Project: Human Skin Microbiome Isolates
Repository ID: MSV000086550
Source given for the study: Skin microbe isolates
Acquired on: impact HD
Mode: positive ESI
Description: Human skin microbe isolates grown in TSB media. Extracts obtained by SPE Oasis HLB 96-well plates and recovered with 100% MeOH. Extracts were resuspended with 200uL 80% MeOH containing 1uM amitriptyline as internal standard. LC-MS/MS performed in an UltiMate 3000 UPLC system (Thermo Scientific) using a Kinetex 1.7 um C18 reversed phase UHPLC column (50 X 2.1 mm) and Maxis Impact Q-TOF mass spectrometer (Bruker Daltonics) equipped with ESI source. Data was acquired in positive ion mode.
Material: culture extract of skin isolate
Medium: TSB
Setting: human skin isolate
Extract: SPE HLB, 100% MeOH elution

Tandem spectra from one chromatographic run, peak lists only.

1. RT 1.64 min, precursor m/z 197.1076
major: [70.026 98.026 124.083 154.048 197.107]
moderate: [72.043 141.111 153.040 169.110]
minor: [100.043 111.994 124.989 132.930 137.043 155.054 180.079]

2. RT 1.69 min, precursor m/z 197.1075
major: [70.027 98.026 124.083 154.048 169.110 197.107]
moderate: [72.043 100.042 141.111 153.040]
minor: [98.942 132.930 137.043 150.942 155.053 180.079]

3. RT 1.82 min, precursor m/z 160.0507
major: [92.986 130.037]
moderate: [82.945 83.980 98.943 98.988 111.997 112.958 115.025 130.973 132.053 143.044 148.984 160.051]
minor: [74.972 117.026 120.979 129.029]

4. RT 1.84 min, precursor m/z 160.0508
major: [92.987 130.036]
moderate: [82.944 83.979 111.997 115.024 130.973 132.052 143.046 160.051]
minor: [65.966 74.973 98.942 103.021 117.025 131.039 142.040 148.986]

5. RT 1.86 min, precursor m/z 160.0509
major: [83.979 92.986 130.036]
moderate: [82.944 98.942 103.022 111.997 112.960 115.024 130.974 131.042 132.053 143.044 148.985 160.051]
minor: [98.987 117.027 158.036]

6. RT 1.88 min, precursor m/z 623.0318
major: [477.985 540.004 558.014 623.031]
moderate: [331.943 393.964 413.970 415.965 455.983 475.990 541.005]
minor: [269.923 289.929 290.914 329.948 351.950 353.946 457.978]

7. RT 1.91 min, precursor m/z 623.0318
major: [477.985 540.003 558.014 623.031]
moderate: [331.943 393.964 413.970 415.966 455.982 475.989]
minor: [289.930 290.916 329.949 351.951 353.946 457.978 541.006]

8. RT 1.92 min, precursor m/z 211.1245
major: [70.027 98.027 138.100 154.048 183.127 211.125]
moderate: [86.061 92.985 112.961 114.061 116.981 122.994 130.972 134.994 155.128]
minor: [161.016 166.099 194.096]

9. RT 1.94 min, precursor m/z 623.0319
major: [477.984 540.004 558.016 623.032]
moderate: [331.943 393.964 413.970 415.966 455.982 475.989]
minor: [269.923 287.934 289.929 291.926 351.950 353.946 457.978 541.007]

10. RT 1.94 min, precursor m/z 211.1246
major: [70.027 98.026 122.993 138.100 154.048 183.127 211.124]
moderate: [86.062 92.986 104.982 111.996 114.060 125.041 127.056 134.995 153.042 155.129]
minor: [130.974]

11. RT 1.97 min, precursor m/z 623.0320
major: [477.985 540.004 558.015 623.032]
moderate: [331.943 393.964 413.970 415.967 455.982 475.989 541.009]
minor: [289.930 290.915 329.947 351.951 353.947 395.957 457.977]

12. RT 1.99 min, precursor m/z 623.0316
major: [477.985 540.004 558.015 623.032]
moderate: [331.942 393.962 413.969 415.965 455.982 475.989]
minor: [289.931 290.916 333.939 351.951 373.956 457.978 541.006]

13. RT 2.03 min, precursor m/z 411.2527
major: [213.103]
moderate: [70.026 116.042 171.127 214.107]
minor: [130.973 148.985 172.129 183.128 197.107]

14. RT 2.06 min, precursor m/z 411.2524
major: [213.104]
moderate: [70.027 116.039 214.107]
minor: [72.043 130.973 171.125 183.125 197.108 211.126]

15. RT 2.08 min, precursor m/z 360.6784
major: [110.039 116.040 129.074]
moderate: [84.044 130.973 156.051 166.036 176.093 226.098 234.106 251.133 289.143 337.141]
minor: [130.077 207.132 209.073 221.119 319.122]

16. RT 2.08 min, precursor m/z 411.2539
major: [116.040 213.104]
moderate: [171.127 214.106]
minor: [70.025 148.985 183.128 197.107]

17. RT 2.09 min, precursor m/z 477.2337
major: [151.035 157.073 229.136]
moderate: [70.025 150.028 168.041 214.032 230.137 249.072 312.178]
minor: [74.023 120.050 130.972 139.058 148.985 167.058 183.131 215.038]

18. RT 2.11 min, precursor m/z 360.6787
major: [110.040 116.040 129.074]
moderate: [70.027 84.045 130.972 156.052 166.037 176.097 207.132 221.121 226.101 235.103 251.135 289.144 337.138 355.149 360.684]

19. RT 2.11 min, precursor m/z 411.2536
major: [213.104]
moderate: [70.026 116.040 171.126 214.107]
minor: [72.042]

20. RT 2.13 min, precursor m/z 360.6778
major: [110.040 116.040 129.074]
moderate: [70.027 84.044 130.972 156.052 166.038 176.095 221.121 223.137 226.101 235.102 251.138 253.114 289.144 337.139 360.676]

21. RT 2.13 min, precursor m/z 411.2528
major: [213.104]
moderate: [70.027 116.040 171.125]
minor: [197.107 214.105]

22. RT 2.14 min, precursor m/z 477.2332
major: [151.037 229.136]
moderate: [150.028 157.072 168.040 214.033 230.140 249.072]
minor: [70.026 86.061 124.010 152.039 183.128 185.072 188.018 211.126 217.100 312.183]

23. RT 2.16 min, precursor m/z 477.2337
major: [151.036 157.071 168.041 229.136]
moderate: [70.026 150.029 214.033 230.138 249.071]
minor: [74.023 86.059 101.038 120.053 124.009 152.040 185.070 250.067 312.185]

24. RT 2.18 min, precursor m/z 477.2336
major: [150.028 151.036 157.071 214.034 229.136]
moderate: [70.027 152.040 168.041 230.139 249.072]
minor: [120.052 124.009 130.973 158.071 183.125 187.087 215.033 369.204]

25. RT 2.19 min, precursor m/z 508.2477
major: [110.039 227.096 391.201 508.247]
moderate: [86.061 419.195]
minor: [111.040 156.053 166.039 181.085 209.081 223.136 228.098 392.201 420.208 437.206 490.233]

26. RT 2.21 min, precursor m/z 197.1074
major: [70.027 98.026 124.082 154.048 197.108]
moderate: [72.043 98.942 124.989 141.111 150.944 153.041 155.052 169.108]
minor: [106.976 111.996 132.929 137.043 142.927]

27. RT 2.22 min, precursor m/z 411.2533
major: [213.104]
moderate: [116.040 171.125 214.108]
minor: [70.027]

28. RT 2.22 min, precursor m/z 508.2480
major: [110.040 227.096 391.200 508.248]
moderate: [86.061 209.083 392.203 419.197]
minor: [111.043 156.050 166.037 228.097 251.131 420.200 437.207]

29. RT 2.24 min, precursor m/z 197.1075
major: [124.082 154.047 169.109 197.108]
moderate: [70.027 98.026 100.043 141.111 150.942 153.039]
minor: [98.940 106.976 124.989 125.085 132.929 135.063 137.044 180.079]

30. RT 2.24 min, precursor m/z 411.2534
major: [213.104]
moderate: [116.039 171.126 214.107]
minor: [70.026 72.043]

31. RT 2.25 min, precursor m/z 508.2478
major: [110.040 227.095 391.202 508.248]
moderate: [419.197]
minor: [86.061 111.041 138.039 156.051 166.036 209.083 228.101 392.206 437.204]

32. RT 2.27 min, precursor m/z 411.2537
major: [213.104]
moderate: [70.027 116.040 171.126 214.107]
minor: [72.042]

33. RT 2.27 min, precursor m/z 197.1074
major: [98.027 124.082 154.047 197.108]
moderate: [70.027 100.043 141.112 153.038 169.108]
minor: [72.043 84.046 111.995 124.990 132.930 136.991 150.944 180.078 195.092]

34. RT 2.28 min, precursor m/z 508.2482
major: [110.040 227.096 391.202 508.248]
moderate: [86.060 111.041 209.082 392.206 419.198]
minor: [136.047 156.052 166.037 228.098 254.133 373.191 420.202 437.207 490.238]

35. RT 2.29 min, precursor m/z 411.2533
major: [213.104]
moderate: [70.026 116.040 171.125 214.106]

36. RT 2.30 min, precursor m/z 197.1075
major: [98.026 124.082 154.048 197.107]
moderate: [70.026 132.930 141.110 153.039 169.110]
minor: [72.043 98.941 100.044 124.989 126.049 137.044 150.941 155.051 180.078]

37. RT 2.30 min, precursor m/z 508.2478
major: [110.040 227.095 391.200 508.248]
moderate: [86.060 209.083 419.197]
minor: [111.043 138.038 156.052 166.036 181.085 228.099 254.135 392.206 420.200 437.209]

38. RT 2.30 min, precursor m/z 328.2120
major: [70.026 72.044 86.061 116.040 185.143]
moderate: [110.040 117.042 129.073 183.127 186.146 229.138]
minor: [69.032 84.009 84.045 120.051 213.141 221.085 278.111]

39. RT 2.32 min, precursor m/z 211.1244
major: [70.027 98.027 122.994 138.099 154.048 211.124]
moderate: [72.006 86.061 104.980 114.060 134.995 153.041 155.055 155.129 183.126]
minor: [137.043 166.099 197.108]

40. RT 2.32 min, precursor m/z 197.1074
major: [70.026 98.027 124.082 154.047 197.108]
moderate: [72.044 98.942 132.930 141.112 153.041 155.055 169.110]
minor: [100.042 126.052 142.928 155.947 180.081 195.093]

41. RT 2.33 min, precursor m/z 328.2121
major: [70.026 86.061 116.040 183.128 185.142]
moderate: [72.043 186.146 229.136]
minor: [110.041 117.044 120.051 129.073 201.046 213.142 221.084 249.081 278.112]

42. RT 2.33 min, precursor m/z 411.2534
major: [213.104]
moderate: [70.026 116.040 171.125 214.106]
minor: [72.043 197.106]

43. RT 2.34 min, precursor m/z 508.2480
major: [110.040 227.095 508.248]
moderate: [209.084 391.201 419.197]
minor: [86.061 111.042 156.053 166.037 228.100 392.202 420.201 437.208]

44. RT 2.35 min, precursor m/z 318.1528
major: [147.087 173.105 227.099 244.148 255.097 300.158]
moderate: [70.026 84.045 86.061 120.050 129.074 130.057 153.075 181.074 199.093 203.098 217.115 301.160]

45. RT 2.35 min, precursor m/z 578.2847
major: [229.137 428.208]
moderate: [120.018 120.051 185.070 203.082 217.113 226.101 230.138 245.112 268.114 312.179 331.150 332.117 350.128 376.182 429.211 514.284]

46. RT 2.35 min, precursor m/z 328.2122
major: [70.027 72.042 86.061 116.040 183.127 185.142]
moderate: [110.039 201.044]
minor: [84.009 84.045 87.064 117.042 120.050 129.073 186.145 211.124 213.138 229.137]

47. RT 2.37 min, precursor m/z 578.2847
major: [185.070 229.136 376.181 428.208]
moderate: [120.018 120.051 203.082 217.112 226.100 245.111 259.060 268.115 312.180 331.150 332.117 350.127 429.209 514.285]

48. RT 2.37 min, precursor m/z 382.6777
major: [147.086 167.058 183.127 195.055 217.114 244.149 286.162]
moderate: [70.027 129.074 155.056 178.026 196.040 197.107 211.123 226.137 229.137 245.151 259.059]

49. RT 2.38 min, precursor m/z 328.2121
major: [70.027 86.061 116.040 183.127 185.143]
moderate: [72.043 229.135]
minor: [84.008 110.040 117.041 120.051 129.075 184.130 201.044 211.124 213.137 221.085 249.080]

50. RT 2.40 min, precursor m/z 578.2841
major: [229.137]
moderate: [70.027 120.017 120.051 185.070 217.113 230.141 259.058 267.121 268.115 312.180 331.149 332.116 350.128 358.170 376.182 428.208 514.283]

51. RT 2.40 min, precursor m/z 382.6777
major: [167.057 195.055 196.039 217.114 244.149]
moderate: [70.027 129.074 130.058 147.086 178.027 183.126 185.070 226.136 229.136 245.151 259.057 264.118 286.161]

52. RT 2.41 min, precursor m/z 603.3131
major: [244.112]
moderate: [147.050 169.110 197.107 245.115 603.313]
minor: [136.048 227.084 233.111 261.107 407.186 504.240]

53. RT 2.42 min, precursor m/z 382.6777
major: [147.086 167.057 195.055 196.039 217.114 244.149]
moderate: [70.027 84.045 102.022 129.073 130.058 178.027 185.070 213.068 226.137 245.151 259.058 264.119]

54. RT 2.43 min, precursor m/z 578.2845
major: [217.108 229.137 312.180 428.208]
moderate: [120.050 185.070 203.081 226.099 230.140 245.111 259.059 268.115 331.150 332.117 350.129 376.181 429.209 514.283]

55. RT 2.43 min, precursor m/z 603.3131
major: [244.113]
moderate: [147.050 169.110 197.107 245.115 603.313]
minor: [70.027 136.048 227.085 233.110 261.107 360.183 407.185 504.241]

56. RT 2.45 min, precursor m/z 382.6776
major: [147.086 167.057 195.055 196.040 217.114 244.148]
moderate: [70.027 84.009 84.045 129.073 130.057 178.027 185.069 213.067 226.137 245.152 259.059 264.119]

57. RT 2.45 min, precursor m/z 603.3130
major: [244.112]
moderate: [147.050 169.110 197.107 245.116 603.312]
minor: [136.048 227.085 233.111 261.108 360.182 407.184 504.242]

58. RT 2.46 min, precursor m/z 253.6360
major: [84.045 91.020 119.019 129.073 136.048]
moderate: [116.040 147.018 183.126]
minor: [70.026 72.043 130.076 130.973 137.051 210.142 228.153 247.127]

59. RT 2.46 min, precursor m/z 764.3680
major: [217.115 244.149 277.071 488.283 700.367 764.366]
moderate: [196.039 226.138 245.112 259.061 391.227 489.287 493.207 521.201 701.373]
minor: [310.126 622.030 682.361]

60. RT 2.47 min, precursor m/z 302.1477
major: [70.026 84.009 130.021 136.047 147.050 169.109 197.107 227.085 233.111 244.111]
moderate: [72.043 98.025 261.106]
minor: [126.026 137.048 170.113 236.123 245.116]

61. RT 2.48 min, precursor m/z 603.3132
major: [244.112]
moderate: [147.050 169.110 197.107 245.115 603.312]
minor: [70.026 136.048 227.084 233.111 261.107 407.185 504.240]

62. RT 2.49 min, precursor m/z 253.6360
major: [84.045 116.040 129.073 136.048]
moderate: [70.027 91.020 119.019 147.018 148.985 183.128]
minor: [98.941 110.040 111.997 130.972 137.053 195.090 210.140 228.155]

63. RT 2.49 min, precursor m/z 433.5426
major: [70.026 101.038 110.039 129.074 183.127 199.088 217.101 221.085 235.099 266.110 285.090 286.135 310.128 363.168 374.161 388.160 388.662 413.152]

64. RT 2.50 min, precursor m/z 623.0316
major: [477.984 540.003 558.015 623.031]
moderate: [331.944 393.963 413.970 415.965 455.982 475.989]
minor: [125.962 269.922 289.930 290.912 351.949 353.945 457.978 541.005]

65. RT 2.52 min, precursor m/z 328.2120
major: [229.136]
moderate: [70.027 86.061]
minor: [72.042 110.039 136.048 169.110 183.126 215.118 230.139]

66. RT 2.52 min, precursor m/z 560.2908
major: [203.083 217.099 231.079]
moderate: [218.102]
minor: [70.026 86.061 129.073 185.071 232.083 244.114 330.193]

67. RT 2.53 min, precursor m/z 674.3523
major: [244.112]
moderate: [147.050 233.111 245.115 504.242]
minor: [227.085 261.108 268.150 407.186 505.244]

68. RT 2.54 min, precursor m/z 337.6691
major: [143.091 147.050 233.110 244.112]
moderate: [70.027 72.043 130.021 136.048 171.090 227.084 245.115 261.107]
minor: [84.008 144.094 148.053 234.113]

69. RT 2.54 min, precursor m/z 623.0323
major: [477.985 540.003 558.015 623.031]
moderate: [331.943 393.963 413.969 415.966 455.983 475.990]
minor: [217.099 289.931 314.160 351.950 373.956 395.959 457.978 541.006]

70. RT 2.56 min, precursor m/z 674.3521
major: [244.112]
moderate: [147.050 233.111 245.115 504.242]
minor: [261.108 268.151 407.185 505.245]

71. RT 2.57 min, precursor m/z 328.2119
major: [229.137]
moderate: [70.027 215.120]
minor: [72.043 86.061 169.110 183.126 197.106 213.069 230.140]

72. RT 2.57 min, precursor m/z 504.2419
major: [147.050 244.112]
moderate: [70.027 110.039 129.074 136.047 217.100 227.086 233.110 245.117]
minor: [116.040 120.049 130.021 156.051 199.085 203.083 213.103 502.272]

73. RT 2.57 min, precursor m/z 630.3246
major: [244.112]
moderate: [147.050 245.114 630.324]
minor: [129.074 217.102 227.084 240.117 341.172 369.182 387.195 391.189]

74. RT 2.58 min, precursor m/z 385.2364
major: [127.058 155.056 215.120]
moderate: [70.027 216.123 272.145]
minor: [86.061 169.110 255.119]
